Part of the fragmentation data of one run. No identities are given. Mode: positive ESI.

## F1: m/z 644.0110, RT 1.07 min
644.0065 100
602.0216 23
301.1417 13
622.0346 13
427.1945 11
229.1665 10
328.1042 10
394.9591 10
641.0070 10
407.0984 9
357.1342 9
455.9974 9
301.0962 9
355.0823 9
211.0674 8
599.9523 8
167.0662 8
318.0074 8
416.1519 8
365.1254 8
367.1005 8
537.9892 7
370.0874 7
525.1802 7
417.0628 7
638.0297 7
409.1605 7
433.1501 7
514.9968 7
601.8290 7
160.9877 6
233.0904 6
252.9235 6
259.1115 6
300.1336 6
314.0452 6

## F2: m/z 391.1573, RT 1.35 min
391.1562 100
389.1751 19
149.0234 13
209.0407 9
161.0574 9
211.0952 7
109.0273 6
121.1069 5
143.0832 5
192.0461 5
95.0506 5
109.0866 4
212.1099 4
231.0465 4
198.9957 4
149.1036 4
181.0123 4
101.0208 4
165.0950 4
250.0393 4
277.0266 4
176.0360 4
371.1640 4
180.9893 4
185.0467 4
189.0182 4
209.0779 4
178.0670 4
186.1032 4
138.0910 4
179.0699 4
222.0759 3
293.2316 3
135.1144 3
196.0755 3
233.0578 3

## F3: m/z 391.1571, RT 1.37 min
391.1583 100
389.1756 30
149.0159 13
161.0564 9
208.0950 8
209.0434 8
259.0092 8
289.0564 8
217.0539 7
194.0683 7
185.0554 7
153.0056 6
249.0392 5
181.0948 5
326.1504 5
223.0770 5
243.0687 5
153.0559 5
179.0503 5
277.0262 5
167.0697 5
189.0643 5
229.0574 5
389.0959 5
190.0222 4
241.0070 4
122.0987 4
208.0524 4
177.0073 4
181.0553 4
201.1210 4
143.0461 4
275.0720 4
244.9939 4
149.8477 4
207.0768 4

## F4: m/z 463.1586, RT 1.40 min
463.1531 100
205.0453 17
266.0752 15
175.0332 13
247.1303 12
259.0262 10
359.9438 9
358.9438 9
338.1924 8
268.0829 8
286.0679 8
141.0710 8
187.1100 7
265.0982 7
153.0209 7
175.0728 7
214.9656 7
217.1269 7
243.0527 7
99.0814 6
237.0020 6
339.0301 6
223.0726 6
219.0720 6
228.1082 6
309.0179 6
218.0588 6
177.0959 6
283.0321 6
254.0929 6
287.3217 6
167.0754 6
237.0269 6
259.1495 6
260.9881 6
157.0957 6

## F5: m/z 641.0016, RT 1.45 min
602.0232 100
641.0020 56
287.1041 46
463.1624 44
632.9998 41
378.0783 39
419.0073 37
620.0763 35
252.1442 34
391.1175 33
443.1545 32
522.0266 32
603.0208 32
247.0579 31
391.1614 31
151.9127 31
153.0186 31
178.0487 30
335.1171 29
105.0542 28
331.1334 27
337.0386 27
540.0109 26
383.0938 26
445.2974 25
392.1030 24
426.1143 24
325.0924 24
369.1515 24
402.0980 24
411.0996 24
453.1530 24
373.0521 24
366.0724 23
391.2721 23
299.0979 22

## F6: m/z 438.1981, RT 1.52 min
181.0853 100
223.0953 61
241.1056 45
192.0783 36
195.1023 17
193.0804 13
165.0871 10
211.0965 10
226.0861 8
194.9628 8
163.0803 8
131.0502 7
167.0738 7
193.9860 7
123.1178 7
183.1012 7
151.0769 7
153.0535 7
301.1113 6
207.1039 6
170.0933 6
124.0776 6
166.0505 5
306.0986 5
331.0960 5
227.0773 5
154.0614 5
247.1246 5
127.0248 5
234.9850 5
196.1119 5
153.0161 5
227.1092 5
329.0782 5
174.0613 5
333.1752 4

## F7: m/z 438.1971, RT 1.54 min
181.0857 100
192.0764 70
223.0965 37
195.1021 21
167.0714 21
241.1066 20
361.1305 17
169.0857 16
207.1001 15
164.0831 14
183.0853 13
197.0741 12
125.0795 11
182.0888 11
193.0820 11
227.1682 10
141.0927 9
192.1321 9
177.0524 9
224.1013 8
176.0856 8
151.0774 7
244.0093 7
242.1104 7
192.0032 7
191.0714 7
237.0898 7
97.1269 6
277.1159 6
290.1364 6
154.0577 6
226.0790 6
325.0747 6
210.0909 6
257.0599 6
275.2043 6

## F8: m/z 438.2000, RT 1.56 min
181.0845 100
223.0967 53
192.0785 52
241.1049 31
293.1001 20
226.0847 16
169.0906 14
182.0928 13
167.0704 12
179.0742 10
165.0889 10
256.0468 10
214.0829 9
303.0537 9
181.0406 8
132.0521 8
154.0600 7
253.9995 7
291.1238 7
127.0385 7
183.0829 7
261.1310 7
287.1003 7
360.0133 7
281.0814 7
282.0512 7
143.0178 7
156.0530 7
224.1035 7
229.0530 7
343.0823 7
191.0657 6
220.9289 6
151.0678 6
317.1324 6
275.0594 6

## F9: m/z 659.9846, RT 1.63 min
391.1576 100
392.1597 13
273.0677 12
333.0585 10
394.1588 9
515.5804 9
317.1667 9
183.0244 9
603.0132 9
369.1078 8
293.0931 8
317.1178 8
276.9290 7
347.1051 7
405.1684 7
604.0151 7
237.0259 7
277.0696 7
158.1309 7
205.0574 7
417.0916 7
161.0522 7
291.0925 7
386.8886 7
604.0477 7
126.9485 6
324.1460 6
417.1573 6
520.4907 6
319.1638 6
377.1515 6
389.0655 6
177.0107 6
290.1172 6
345.0337 6
425.1360 6

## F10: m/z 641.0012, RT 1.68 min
602.0220 100
395.1246 20
303.1052 18
177.0528 17
252.1494 16
391.1509 16
381.1144 16
441.9873 16
320.9937 15
167.0691 15
622.0350 15
403.1011 14
603.1124 14
267.0737 13
443.1602 13
372.0574 12
265.1096 12
271.1462 12
473.4027 12
641.0091 12
443.0976 11
543.0916 11
213.1700 11
279.7328 11
297.1966 11
371.1006 11
323.1306 10
415.0259 10
607.1362 9
603.0343 9
289.1416 9
463.1545 9
555.1786 9

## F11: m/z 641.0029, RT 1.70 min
602.0264 100
603.0259 56
463.1589 44
497.9595 41
422.1132 34
368.0511 33
544.1543 33
582.0231 32
133.1080 31
173.0943 30
187.9809 30
316.0280 30
185.1151 28
407.1227 28
564.6569 27
246.1384 27
177.0657 26
300.0366 25
466.7134 25
391.1584 24
424.8838 24
475.2253 24
547.0210 24
351.0826 23
519.0139 23
347.1244 23
371.1823 23
193.0488 23
392.1778 23
423.1434 23
412.1117 22
415.1502 22
395.1937 22
637.9545 22
581.2026 22
605.1829 22

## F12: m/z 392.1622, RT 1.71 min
149.0228 100
167.0681 94
161.0599 87
392.1622 81
390.1878 48
180.1093 32
301.1221 32
116.0566 30
165.0988 26
186.1120 26
227.1711 25
105.0718 24
173.1323 24
208.1104 24
199.0163 23
325.1060 22
266.1198 21
300.1111 21
259.1056 20
175.0710 20
250.9022 20
269.9987 20
206.0427 19
186.0763 19
315.0912 19
342.1047 19
327.0089 18
336.0808 18
298.1141 17
302.1032 17
190.0533 17
282.1396 16
265.0413 16
312.0878 16
255.1071 16
330.0964 15

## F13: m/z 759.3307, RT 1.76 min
391.1566 100
622.0284 28
392.1610 24
541.3333 11
301.1273 6
395.1237 6
464.1534 5
395.0690 5
115.0423 5
463.1624 5
467.1929 5
741.2341 5
389.1653 4

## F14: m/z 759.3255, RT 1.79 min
391.1570 100
622.0322 18
392.1580 16

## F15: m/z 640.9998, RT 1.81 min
602.0231 100
391.1592 37
464.1698 37
395.1323 34
641.0015 32
304.0763 31
463.1745 31
407.1195 28
603.0267 26
251.0454 24
484.5098 23
624.0570 23
245.0361 23
463.2210 22
273.0945 21
463.1479 21
622.0143 21
446.1230 20
325.1067 19
565.1331 19
393.0971 19
188.9893 18
272.1099 18
326.1740 18
173.1327 18
463.0370 18
229.0523 18
581.2034 17
621.1649 17
297.1298 17
426.1274 16
242.1022 16
427.1862 16
479.0420 16
547.1084 15
428.1177 15

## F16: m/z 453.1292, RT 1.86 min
293.0890 100
407.1204 80
311.1007 44
201.0068 27
219.0201 27
275.0786 23
294.0921 23
189.0124 20
255.0378 15
171.0965 13
233.0659 12
237.0346 12
291.0278 11
392.1531 10
127.0374 9
147.9852 9
150.0910 9
276.0915 9
284.0994 9
425.1316 9
217.0840 8
227.0268 8
135.0017 8
167.1035 8
209.0480 8
362.1604 8
232.0137 8
115.0344 8
145.0519 8
392.0868 7
134.0399 7
163.0366 7
227.0502 7
164.9793 7
219.1733 7
389.1160 6

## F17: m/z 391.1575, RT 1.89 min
391.1573 100
149.0213 12
389.1848 9
133.0995 6
208.0947 5
145.0333 4
123.0797 4
248.9509 4
161.0624 4
177.0548 3
186.1227 3
255.1143 3
162.0689 3
278.0868 3
191.1980 3
150.0298 3
216.0469 3
147.0444 3
167.0404 3
139.0066 3
190.0871 3
301.1315 3
270.1340 3
211.0999 3
170.1424 2
222.9970 2
333.1458 2
148.9686 2
196.0673 2
190.0402 2
388.8718 2
216.0954 2
179.0755 2
210.1063 2
271.0170 2
171.0535 2

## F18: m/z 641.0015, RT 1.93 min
602.0223 100
369.1113 69
640.9976 37
603.0170 35
390.1825 28
184.0678 28
393.0305 27
544.8597 25
287.0188 24
621.3748 24
369.0314 23
604.0121 20
249.1126 20
338.0443 19
150.0743 19
306.9972 19
373.1919 19
355.0323 18
542.0342 18
243.0251 18
361.1293 18
412.0658 18
367.2282 17
293.1089 16
371.1359 16
393.0895 16
415.1564 16
463.1541 16
333.9514 16
383.1136 16
152.0381 15
388.0040 15
446.1501 15
237.0065 15
395.1300 14
477.9854 14

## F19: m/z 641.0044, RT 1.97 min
602.0274 100
369.1245 41
603.0364 32
370.1236 31
373.1820 26
293.1048 26
325.0266 24
413.2243 24
239.0840 21
163.0427 18
571.2456 18
554.9882 18
307.1303 17
383.1127 16
309.1475 16
522.9104 14
457.1201 14
327.0849 13
533.1276 13
335.0552 13
308.1511 13
249.0718 12
455.1843 12
154.0163 12
371.1711 12
463.1501 12
328.0235 12
185.0909 12
331.0524 11
347.1193 11
411.0495 11
351.0408 11
321.0414 11
517.5974 11
317.1195 10
316.2182 10

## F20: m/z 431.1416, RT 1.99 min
383.1227 100
351.0964 30
429.2051 21
176.0716 17
352.0974 16
414.1373 14
356.1367 11
104.0290 10
201.0061 10
287.0018 10
340.1099 10
333.1011 9
369.1448 9
327.1265 9
371.2446 9
325.1122 8
339.1295 8
146.0231 8
151.0837 8
312.0890 8
124.9931 7
204.0447 7
207.0956 7
126.1241 7
149.0212 7
155.1067 6
283.1001 6
383.3668 6
147.0467 6
280.0901 6
299.1046 6
386.1418 6
297.1208 6
370.0487 6
415.1415 6
172.9791 6

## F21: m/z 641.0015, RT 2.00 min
602.0202 100
325.0367 68
369.1170 59
604.0249 54
371.1605 52
193.0455 51
603.0163 40
489.1029 38
284.1568 38
373.1816 37
622.0714 36
195.2179 35
433.1687 33
351.1974 33
280.0912 33
153.0261 32
282.1294 32
414.1437 32
373.1297 30
328.0823 29
384.1021 29
279.0545 28
613.0505 28
434.9397 27
406.1677 27
639.1481 27
252.1402 27
415.9718 26
430.0805 25
640.9943 25
413.0500 25
249.1039 24
356.0755 24
441.1176 24
256.1175 24
311.0873 24

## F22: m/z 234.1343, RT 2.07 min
136.0627 100
234.1348 47
190.1081 20
174.0925 8
180.1128 8
145.0985 8
135.0823 7
98.9784 7
112.0229 7
137.0592 6
129.0560 5
166.0674 5
148.0408 5
117.0711 4
177.0536 4
119.0281 4
168.9481 4

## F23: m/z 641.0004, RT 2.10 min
602.0241 100
603.0301 32
395.1377 22
297.0681 20
325.9790 19
603.1691 19
350.3208 17
325.1110 17
582.0143 17
153.0211 16
558.0311 16
311.1132 15
139.0424 15
171.1126 14
291.0103 14
284.1368 14
431.1489 14
455.1435 14
517.9976 13
343.1217 12
327.0621 12
373.9584 12
491.3727 12
350.0804 12
307.0766 11
639.2549 11
391.0171 11
375.0665 11
393.9643 10
602.0870 10
641.0100 10
520.0107 10

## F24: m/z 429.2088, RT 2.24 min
429.2086 100
427.1997 13
221.1498 10
127.0407 9
124.0399 9
383.3138 8
147.0464 8
265.1465 8
245.1258 8
271.0849 8
311.1238 7
150.0678 7
151.0390 7
356.0671 7
254.1038 7
427.1415 6
240.0288 6
385.0770 6
175.1433 6
203.0482 6
249.1479 6
373.3562 6
159.1129 5
337.1610 5
426.1306 5
206.0624 5
325.0891 5
313.0613 5
371.1597 5
239.0157 5
332.0898 5
205.0312 4

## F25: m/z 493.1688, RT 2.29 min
205.0461 100
493.1704 46
266.0826 23
206.0495 22
193.1041 11
219.0598 11
425.1493 10
254.1390 8
301.0818 8
221.1145 8
157.0603 7
279.0681 7
155.0301 7
283.0970 7
173.0460 7
231.0492 7
246.9898 7
359.9638 6
269.1131 6
325.1572 6
218.0675 6
419.0550 6
153.0505 6
207.0460 6
314.1466 6
195.0635 6
441.9226 6
181.1286 6
195.0109 6
240.0419 6
248.9650 6
311.1080 6
351.1362 6
216.9638 5
269.0058 5
325.0351 5

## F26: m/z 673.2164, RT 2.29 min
395.1297 100
301.0728 18
396.1371 17
233.0764 16
232.0714 9
365.1121 5
302.0800 5
234.0810 4
203.0618 4
395.1778 4

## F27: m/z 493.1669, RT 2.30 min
205.0468 100
493.1674 87
266.0778 15
203.0716 10
201.0562 8
175.0403 7
267.0800 7
163.0345 6
327.0828 6
167.0653 6
301.9883 6
135.1226 5
425.1281 5
219.0113 5
152.0681 5
322.0966 5
168.0586 5
272.0011 5
491.2577 5
131.0453 5
329.1523 5
153.0147 5
434.0841 4
114.1316 4
283.1179 4
305.0331 4
351.1484 4
176.0388 4

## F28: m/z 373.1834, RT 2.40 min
373.1838 100
371.1634 23
209.0446 19
210.0503 12
177.0509 10
203.0484 9
194.0794 7
109.1083 6
257.0886 6
102.9487 6
175.1534 5
128.0632 5
177.1616 5
164.0639 5
211.1335 5
338.1751 4
178.0613 4
134.9612 4
219.0245 4
153.0722 4
195.0890 4
155.0444 4
211.0708 4
231.0593 4
151.0574 4
192.0333 4
231.0826 4
290.0988 4
343.1319 4
137.0944 4
209.1110 4
301.1186 4
299.9745 4
199.1283 3
209.9836 3
274.1540 3

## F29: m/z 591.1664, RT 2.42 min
429.1133 100
591.1685 99
321.0591 42
185.0403 27
249.0515 26
430.1237 24
267.0643 15
385.1270 12
315.1441 11
275.0946 9
223.0728 8
283.0887 7
305.0958 7
410.1083 7
430.0710 7
145.0487 6
203.0524 6
427.9773 6
455.2786 6
588.2089 6
135.0423 6
177.0460 6
299.0981 6
113.0199 6
183.0306 6
299.1290 6
427.1309 5
431.1280 5
166.0990 5
277.1080 5
195.0665 5
324.1450 5
567.3734 5
157.0986 5
386.1169 5
427.1077 5

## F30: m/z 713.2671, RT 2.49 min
318.1208 100
300.1098 64
379.1515 47
335.1269 42
287.1018 38
361.1380 38
301.1179 29
329.1126 29
347.1258 28
271.1063 28
305.1130 27
362.1457 27
319.1238 26
258.0989 21
154.0871 19
289.1202 19
272.1162 18
713.2658 18
336.1289 17
425.1379 13
330.1176 13
363.1448 10
313.1151 9
407.0886 9
299.1068 8
304.0999 8
380.1613 8
273.1176 8
334.1497 8
332.1359 7
230.1012 7
373.1798 7
136.0757 6
288.1029 6
348.1173 6
208.0954 6

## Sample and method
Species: Acer (maple)
Instrument: maXis
Extract: DCM:MeOH 2:1
Method: maXis Q-TOF, C18, positive ESI
Material: maple leaves
Project: 3DAtta texana fungus garden
Repository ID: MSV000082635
